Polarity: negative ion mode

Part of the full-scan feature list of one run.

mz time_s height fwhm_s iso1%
373.044 70 1.4e1 8 -
403.937 70 1.4e1 7 -
137.013 70 9.2e0 9 -
116.963 71 1.3e1 9 -
491.961 76 2.1e1 11 -
140.901 77 1.6e1 8 -
651.970 78 2.3e1 6 -
611.129 79 2.9e1 13 -
577.932 79 9.9e0 7 -
414.798 80 1.3e1 11 -
549.840 82 2.2e1 8 -
116.964 82 2.0e1 10 -
283.963 83 2.5e1 10 -
456.801 83 2.4e1 5 -
550.838 83 2.4e1 8 -
466.801 83 1.9e1 7 -
137.007 84 1.1e1 10 -
803.040 85 2.7e1 9 -
143.046 85 2.5e1 5 -
547.023 86 2.9e1 8 -
128.036 86 2.3e1 6 -
154.997 89 2.6e1 9 -
463.797 89 2.6e1 7 -
274.910 89 2.6e1 15 -
457.795 89 2.2e1 8 -
330.048 89 1.8e1 10 -
1611.003 90 2.9e1 5 -
1845.057 91 2.8e1 4 -
1246.910 91 2.2e1 7 -
1841.085 92 2.9e1 7 -
356.082 92 2.5e1 6 -
976.172 93 1.7e1 6 -
899.045 93 1.6e1 4 -
692.880 99 2.8e1 8 -
266.890 99 9.0e0 8 -
247.937 100 2.2e1 11 -
405.951 100 1.8e1 6 -
571.860 101 2.5e1 6 -
196.954 101 2.4e1 4 -
422.027 101 2.2e1 9 -
